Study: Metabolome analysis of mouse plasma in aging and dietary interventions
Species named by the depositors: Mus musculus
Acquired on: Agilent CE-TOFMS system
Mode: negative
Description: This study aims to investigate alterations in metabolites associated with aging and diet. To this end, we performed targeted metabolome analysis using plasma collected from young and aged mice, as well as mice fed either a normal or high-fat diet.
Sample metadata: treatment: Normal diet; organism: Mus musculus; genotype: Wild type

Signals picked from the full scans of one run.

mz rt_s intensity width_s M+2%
682.022 1503 1.4e3 24 -
61.600 1505 1.6e3 7 -
61.185 1505 2.3e3 5 -
61.245 1505 2.1e3 6 -
120.466 1506 4.2e3 3 -
120.173 1507 7.1e3 11 -
58.971 1507 4.2e3 6 -
118.552 1507 1.8e3 4 -
60.563 1507 3.7e3 5 -
118.350 1507 1.9e3 5 -
60.206 1509 6.3e3 7 -
94.992 1509 1.7e3 37 -
124.040 1509 1.5e3 5 -
59.918 1510 7.8e3 5 -
60.211 1510 6.1e3 5 -
180.080 1510 2.0e3 55 -
60.229 1511 5.7e3 5 -
92.336 1511 3.1e3 5 -
58.820 1511 4.1e3 8 -
121.240 1511 2.2e3 6 -
118.508 1511 1.8e3 7 -
118.780 1511 1.6e3 5 -
361.074 1511 1.3e3 26 -
121.881 1511 1.3e3 5 -
194.984 1512 2.8e3 13 -
120.900 1512 2.5e3 4 -
144.991 1512 2.5e3 13 -
61.564 1512 1.6e3 6 -
121.855 1512 1.4e3 6 -
60.518 1513 3.9e3 3 -
119.936 1513 6.8e3 9 -
60.781 1513 2.8e3 5 -
61.222 1514 2.3e3 6 -
61.386 1514 1.9e3 4 -
118.565 1515 1.8e3 11 -
72.994 1515 1.5e3 45 -
682.032 1515 1.3e3 7 -
92.162 1516 5.2e3 5 -
92.615 1516 1.5e3 6 -
92.314 1517 3.2e3 11 -
120.318 1517 4.9e3 7 -
121.509 1517 1.7e3 5 -
58.687 1518 4.0e3 6 -
77.996 1519 3.8e3 27 -
120.964 1519 2.4e3 5 -
58.811 1519 4.2e3 5 -
682.021 1519 1.4e3 7 -
118.933 1520 1.8e3 7 -
59.895 1521 8.2e3 7 -
60.373 1521 4.8e3 5 -
60.745 1521 3.1e3 5 -
61.554 1521 1.6e3 4 -
58.937 1521 4.5e3 8 -
58.838 1521 4.0e3 9 -
58.507 1521 2.5e3 7 -
118.387 1521 1.9e3 6 -
121.509 1521 1.6e3 5 -
92.581 1522 1.7e3 5 -
61.810 1522 1.4e3 7 -
77.999 1523 3.7e3 3 -
118.780 1523 1.5e3 5 -
60.166 1523 6.9e3 22 -
60.491 1523 3.9e3 7 -
121.804 1523 1.4e3 6 -
72.997 1523 1.3e3 11 -
94.016 1524 4.5e3 153 -
120.383 1524 4.4e3 5 -
91.036 1525 1.9e3 9 -
121.573 1525 1.6e3 5 -
682.030 1525 1.3e3 5 -
59.927 1525 7.7e3 5 -
60.459 1525 4.4e3 9 -
121.380 1525 2.0e3 7 -
118.863 1525 1.6e3 6 -
58.829 1526 4.1e3 5 -
60.527 1527 3.7e3 5 -
58.918 1527 4.0e3 5 -
61.399 1528 1.9e3 6 -
118.590 1528 1.8e3 7 -
61.627 1528 1.6e3 3 -
73.031 1528 1.4e3 108 -
60.437 1529 4.7e3 4 -
123.992 1530 1.9e3 30 -
121.541 1530 1.6e3 7 -
92.269 1531 3.6e3 5 -
77.022 1531 1.6e3 3 -
61.764 1531 1.6e3 5 -
121.810 1531 1.3e3 6 -
194.984 1531 2.7e3 22 -
60.881 1531 2.5e3 4 -
118.047 1531 1.7e3 5 -
60.207 1532 6.0e3 5 -
120.280 1532 5.2e3 5 -
194.989 1532 2.7e3 5 -
94.992 1533 1.6e3 9 -
92.514 1533 2.0e3 6 -
120.173 1534 7.2e3 19 -
120.817 1534 2.8e3 9 -
121.207 1534 2.1e3 5 -
89.024 1534 1.3e3 6 -
58.700 1535 4.1e3 5 -
60.863 1535 2.6e3 5 -
92.191 1537 5.1e3 5 -
61.381 1537 1.9e3 5 -
61.710 1537 1.4e3 7 -
60.184 1538 6.9e3 16 -
60.365 1538 4.8e3 3 -
120.664 1538 3.2e3 3 -
61.089 1538 3.1e3 13 -
118.078 1538 1.8e3 6 -
666.016 1538 1.3e3 8 -
61.609 1539 1.6e3 7 -
682.024 1539 1.6e3 77 -
124.039 1539 1.5e3 20 -
61.682 1539 1.5e3 5 -
121.444 1539 1.9e3 5 -
60.514 1540 3.8e3 8 -
120.485 1540 3.7e3 6 -
66.003 1540 1.3e3 5 -
121.560 1541 1.7e3 5 -
344.977 1541 1.4e3 39 -
60.455 1543 4.2e3 6 -
61.454 1543 1.9e3 4 -
106.025 1543 1.7e3 8 -
61.687 1543 1.5e3 6 -
94.996 1543 1.5e3 5 -
62.028 1543 2.6e3 11 -
61.253 1544 2.1e3 9 -
118.337 1544 1.9e3 7 -
60.184 1545 6.5e3 6 -
60.229 1545 5.9e3 7 -
61.874 1545 1.4e3 5 -
94.991 1545 1.6e3 4 -
120.741 1546 2.8e3 5 -
92.537 1546 1.8e3 7 -
77.023 1546 1.6e3 15 -
120.638 1547 3.1e3 5 -
60.963 1547 2.4e3 5 -
121.650 1547 1.6e3 4 -
92.336 1547 3.0e3 8 -
124.039 1547 1.4e3 5 -
59.859 1548 8.7e3 7 -
121.317 1548 2.0e3 8 -
121.502 1548 1.6e3 7 -
92.246 1549 4.0e3 12 -
92.436 1549 2.3e3 6 -
117.920 1549 1.4e3 5 -
120.173 1549 7.0e3 10 -
120.204 1549 5.9e3 6 -
62.024 1550 2.3e3 6 -
124.034 1550 1.6e3 5 -
60.396 1551 4.6e3 3 -
118.730 1551 1.6e3 5 -
120.926 1552 2.5e3 5 -
118.641 1552 1.6e3 5 -
59.846 1553 8.8e3 5 -
60.188 1553 6.5e3 7 -
58.811 1553 4.2e3 5 -
60.491 1553 4.1e3 3 -
106.021 1553 1.8e3 8 -
61.805 1553 1.6e3 6 -
119.937 1553 6.7e3 5 -
60.356 1553 5.0e3 5 -
118.806 1553 1.6e3 3 -
61.655 1553 1.5e3 5 -
60.799 1554 2.8e3 3 -
150.043 1555 1.3e3 15 -
92.313 1556 3.4e3 3 -
118.375 1556 1.8e3 5 -
66.001 1556 1.4e3 8 -
58.937 1557 4.5e3 8 -
65.998 1557 1.7e3 26 -
61.486 1557 1.7e3 5 -
59.895 1557 8.1e3 5 -
118.616 1557 1.7e3 3 -
89.024 1557 1.4e3 50 -
60.554 1558 3.8e3 7 -
61.163 1558 2.4e3 9 -
60.166 1559 6.7e3 37 -
121.137 1559 2.6e3 8 -
92.436 1559 2.3e3 7 -
94.991 1559 1.7e3 31 -
121.727 1559 1.5e3 6 -
194.988 1560 2.7e3 23 -
124.035 1560 1.7e3 5 -
117.965 1560 1.5e3 7 -
682.030 1561 1.6e3 5 -
98.971 1561 1.3e3 59 -
121.361 1561 2.0e3 10 -
120.184 1563 7.2e3 7 -
120.236 1563 5.5e3 5 -
58.883 1563 4.0e3 7 -
58.562 1563 3.1e3 4 -
61.482 1563 1.8e3 9 -
91.034 1564 1.9e3 3 -
61.149 1565 2.5e3 7 -
61.418 1565 1.8e3 3 -
60.116 1565 8.7e3 5 -
118.135 1565 1.8e3 4 -
123.989 1565 1.8e3 21 -
60.143 1566 7.1e3 5 -
144.991 1566 2.3e3 25 -
92.548 1566 1.9e3 12 -
118.825 1567 1.5e3 7 -
61.090 1568 3.2e3 7 -
124.036 1568 1.5e3 11 -
121.791 1568 1.3e3 7 -
92.291 1569 3.5e3 4 -
60.554 1569 3.8e3 6 -
194.984 1569 2.6e3 7 -
118.413 1569 2.0e3 6 -
344.983 1569 1.4e3 6 -
58.847 1570 4.2e3 6 -
59.922 1571 8.1e3 9 -
92.341 1571 3.0e3 5 -
60.184 1572 6.8e3 23 -
120.926 1572 2.4e3 5 -
61.737 1572 1.6e3 8 -
77.022 1572 1.5e3 8 -
60.958 1574 2.4e3 3 -
121.766 1574 1.4e3 6 -
92.161 1574 9.0e3 11 -
120.779 1574 2.8e3 9 -
62.027 1574 2.5e3 9 -
121.227 1574 2.2e3 17 -
60.718 1575 3.0e3 7 -
62.057 1575 1.4e3 9 -
119.834 1576 8.1e3 6 -
61.254 1576 2.2e3 9 -
92.638 1576 1.5e3 9 -
120.408 1576 4.3e3 5 -
61.308 1576 2.0e3 6 -
118.059 1577 1.9e3 6 -
124.035 1577 1.5e3 5 -
61.929 1577 1.4e3 5 -
58.780 1578 4.1e3 5 -
61.847 1578 1.4e3 6 -
120.689 1578 3.1e3 7 -
120.823 1578 2.6e3 3 -
194.984 1579 2.6e3 9 -
118.799 1579 1.7e3 6 -
61.874 1580 1.4e3 7 -
60.699 1580 3.0e3 6 -
60.292 1581 5.2e3 3 -
120.479 1581 3.9e3 5 -
61.509 1581 1.7e3 5 -
60.613 1582 3.5e3 6 -
59.949 1584 7.4e3 5 -
60.573 1584 3.5e3 5 -
73.030 1584 1.4e3 5 -
60.645 1585 3.3e3 5 -
118.312 1586 1.9e3 10 -
92.291 1586 3.6e3 12 -
60.835 1586 2.7e3 6 -
61.154 1587 2.4e3 5 -
118.185 1587 2.0e3 7 -
60.763 1588 3.0e3 6 -
121.432 1588 1.8e3 5 -
61.559 1588 1.6e3 9 -
94.995 1588 1.4e3 7 -
58.954 1589 4.4e3 5 -
92.665 1589 1.4e3 6 -
120.766 1590 2.7e3 7 -
123.990 1590 1.7e3 19 -
194.984 1590 2.7e3 7 -
120.817 1591 2.8e3 4 -
118.723 1591 1.6e3 6 -
121.842 1591 1.4e3 5 -
58.847 1592 4.1e3 5 -
61.810 1592 1.5e3 4 -
61.509 1592 1.8e3 7 -
118.438 1592 1.8e3 6 -
92.190 1593 4.6e3 11 -
61.600 1593 1.6e3 6 -
144.991 1594 2.5e3 17 -
89.024 1594 1.5e3 10 -
120.402 1594 4.2e3 5 -
61.655 1594 1.6e3 7 -
59.877 1595 8.2e3 4 -
92.162 1595 5.8e3 11 -
92.447 1595 2.2e3 5 -
124.035 1595 1.5e3 10 -
77.022 1595 1.4e3 6 -
60.863 1596 2.6e3 5 -
62.024 1596 2.4e3 9 -
121.560 1596 1.6e3 5 -
66.000 1596 1.5e3 42 -
92.269 1596 3.5e3 9 -
121.368 1596 1.9e3 3 -
60.148 1597 7.9e3 5 -
58.642 1597 3.8e3 7 -
121.393 1597 1.8e3 8 -
121.829 1597 1.4e3 5 -
91.037 1598 2.0e3 7 -
118.793 1598 1.6e3 10 -
61.870 1598 1.4e3 6 -
120.625 1598 3.3e3 7 -
58.528 1598 2.6e3 4 -
92.291 1599 3.3e3 5 -
60.890 1599 2.6e3 5 -
60.374 1600 4.5e3 6 -
60.559 1600 3.7e3 5 -
194.989 1600 2.6e3 7 -
120.242 1600 5.8e3 7 -
58.941 1601 4.7e3 6 -
120.683 1601 3.1e3 5 -
118.413 1601 1.9e3 7 -
94.992 1603 1.6e3 14 -
58.869 1604 3.8e3 3 -
60.482 1605 4.0e3 13 -
144.991 1606 2.5e3 13 -
92.313 1606 3.1e3 7 -
61.190 1606 2.3e3 9 -
92.671 1606 1.4e3 6 -
60.818 1607 3.0e3 5 -
118.147 1607 2.0e3 9 -
682.022 1607 1.5e3 23 -
60.410 1608 4.8e3 7 -
60.518 1608 4.0e3 7 -
118.546 1608 1.8e3 5 -
60.582 1608 3.6e3 4 -
106.021 1608 1.8e3 28 -
60.387 1609 4.6e3 5 -
194.984 1609 2.7e3 13 -
121.726 1609 1.4e3 5 -
60.266 1610 6.0e3 5 -
92.224 1610 4.1e3 5 -
94.991 1610 1.6e3 15 -
61.162 1610 2.4e3 5 -
61.358 1611 1.9e3 7 -
121.175 1612 2.5e3 12 -
123.994 1612 1.7e3 10 -
61.929 1613 1.3e3 6 -
92.291 1614 3.6e3 6 -
60.736 1614 3.1e3 7 -
194.989 1614 2.9e3 10 -
121.252 1614 2.1e3 11 -
92.537 1614 1.9e3 10 -
61.372 1614 1.9e3 5 -
62.027 1614 2.3e3 5 -
61.454 1614 1.9e3 6 -
106.025 1614 1.7e3 4 -
60.184 1615 6.6e3 25 -
61.527 1615 1.6e3 7 -
117.997 1616 1.6e3 6 -
121.137 1616 2.6e3 7 -
61.140 1616 2.5e3 4 -
118.476 1616 1.9e3 6 -
60.220 1617 6.2e3 5 -
61.280 1617 2.1e3 5 -
92.509 1617 2.0e3 5 -
120.402 1618 4.4e3 4 -
77.023 1618 1.7e3 19 -
60.337 1618 5.1e3 7 -
118.387 1618 1.9e3 10 -
120.173 1619 7.2e3 13 -
60.138 1620 8.3e3 6 -
122.047 1620 2.4e3 5 -
118.970 1620 1.6e3 5 -
92.716 1620 1.3e3 9 -
60.763 1620 3.0e3 4 -
61.613 1620 1.7e3 5 -
124.040 1621 1.5e3 9 -
60.121 1622 8.6e3 6 -
120.281 1622 5.1e3 5 -
60.206 1622 6.2e3 5 -
61.897 1622 1.4e3 6 -
60.468 1624 4.2e3 6 -
60.767 1624 2.8e3 3 -
60.148 1624 7.1e3 6 -
123.993 1624 1.7e3 14 -
58.971 1625 4.3e3 7 -
121.317 1625 1.9e3 7 -
94.996 1625 1.5e3 7 -
194.989 1626 2.7e3 12 -
344.977 1626 1.5e3 75 -
59.886 1626 8.2e3 5 -
117.977 1626 1.7e3 5 -
61.906 1626 1.4e3 6 -
61.554 1627 1.7e3 5 -
89.027 1627 1.4e3 5 -
123.990 1628 1.7e3 10 -
144.995 1629 2.1e3 15 -
106.024 1629 1.6e3 11 -
92.637 1629 1.5e3 5 -
92.190 1630 4.8e3 10 -
58.833 1630 4.0e3 5 -
118.476 1630 1.9e3 6 -
121.740 1630 1.4e3 3 -
60.500 1630 3.9e3 5 -
60.826 1630 2.7e3 4 -
121.522 1630 1.7e3 11 -
61.376 1631 2.0e3 4 -
118.679 1631 1.7e3 8 -
121.701 1631 1.5e3 8 -
61.527 1632 1.7e3 9 -
118.958 1632 1.7e3 11 -
121.586 1632 1.6e3 7 -
61.737 1632 1.5e3 7 -
682.031 1632 1.4e3 10 -
